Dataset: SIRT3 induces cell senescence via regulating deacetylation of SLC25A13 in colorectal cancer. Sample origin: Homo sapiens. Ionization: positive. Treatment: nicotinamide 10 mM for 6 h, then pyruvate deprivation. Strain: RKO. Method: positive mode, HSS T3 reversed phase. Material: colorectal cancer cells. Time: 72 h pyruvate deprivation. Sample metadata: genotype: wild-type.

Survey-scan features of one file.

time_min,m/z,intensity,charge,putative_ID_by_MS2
0.05,84.081,6.7e7,-,
0.15,84.081,6.2e7,-,
0.24,89.060,2.5e7,-,
0.24,75.044,1.3e7,-,
0.26,84.081,6.0e7,-,
0.30,101.096,6.3e6,-,
0.32,141.958,5.6e6,-,
0.48,89.060,2.5e7,-,
0.53,89.060,2.5e7,-,
0.59,84.081,5.7e7,-,
0.66,130.049,6.5e6,-,
0.77,89.060,2.0e7,-,
0.89,75.044,1.2e7,-,
0.89,101.096,5.5e6,-,
0.95,84.081,4.4e7,-,
1.01,105.003,2.3e7,-,
1.01,86.993,1.4e7,-,
1.01,141.958,7.2e6,-,
1.01,90.948,5.6e6,1,
1.02,84.081,4.3e7,-,
1.05,86.993,3.3e7,1,
1.07,128.019,7.1e7,1,
1.07,110.009,1.9e7,1,
1.07,123.013,1.1e7,1,
1.07,151.035,8.5e6,1,
1.07,161.029,5.6e6,1,
1.08,105.003,7.8e7,1,
1.08,106.004,1.1e7,1,
1.08,132.998,9.4e6,1,
1.08,146.029,9.1e6,1,
1.08,129.020,8.9e6,1,
1.08,145.034,8.3e6,1,
1.08,151.008,5.8e6,1,
1.10,147.112,1.7e7,1,
1.10,130.086,8.2e6,1,
1.10,100.024,5.9e6,1,
1.12,146.164,3.2e7,1,spermidine; C7H19N3 [M+H]+
1.12,204.956,6.5e6,-,
1.14,158.963,4.9e7,-,
1.14,272.943,8.9e6,1,
1.14,408.917,6.4e6,1,
1.14,340.930,6.0e6,1,
1.18,226.950,2.8e8,1,
1.18,90.977,1.2e8,1,
1.18,362.924,7.9e7,1,
1.18,158.963,7.4e7,-,
1.18,430.912,7.2e7,1,
1.18,294.937,4.8e7,1,
1.18,498.899,4.3e7,-,
1.18,566.886,4.2e7,-,
1.18,702.859,3.4e7,1,
1.18,634.872,3.3e7,1,
1.18,242.924,2.7e7,-,
1.18,770.846,2.6e7,1,
1.18,838.833,2.2e7,1,
1.18,115.036,1.9e7,-,
1.18,906.821,1.1e7,1,
1.18,378.898,1.0e7,1,
1.18,446.885,9.3e6,1,
1.18,668.866,9.1e6,-,
1.18,310.911,7.3e6,-,
1.18,736.853,7.0e6,1,
1.18,974.808,6.5e6,1,
1.21,142.947,7.0e7,-,
1.21,232.916,2.9e7,-,
1.21,278.921,1.3e7,-,
1.21,304.999,8.0e6,-,
1.21,191.076,6.1e6,-,
1.23,164.929,1.1e8,-,
1.23,180.903,1.1e7,-,
1.23,290.875,1.0e7,-,
1.24,222.888,1.3e7,-,
1.24,280.846,5.9e6,-,
1.27,216.922,3.9e7,-,
1.27,206.893,2.0e7,-,
1.27,264.851,1.6e7,-,
1.27,138.906,1.5e7,-,
1.27,96.922,1.5e7,-,
1.27,266.848,1.4e7,-,
1.27,208.890,1.4e7,-,
1.27,218.919,1.2e7,-,
1.27,219.082,1.0e7,-,
1.27,324.806,9.6e6,-,
1.27,140.903,9.6e6,-,
1.27,148.935,9.6e6,-,
1.27,274.880,7.5e6,-,
1.27,392.793,7.4e6,-,
1.27,322.809,7.3e6,-,
1.27,382.765,7.1e6,-,
1.27,258.817,7.1e6,-,
1.27,332.838,7.0e6,-,
1.27,390.796,6.5e6,-,
1.27,334.835,6.2e6,-,
1.27,198.861,6.1e6,-,
1.27,196.864,6.1e6,-,
1.27,450.752,5.5e6,-,
1.28,80.948,8.3e7,-,
1.28,206.054,2.9e7,-,
1.28,197.100,1.9e7,-,
1.28,256.819,1.4e7,-,
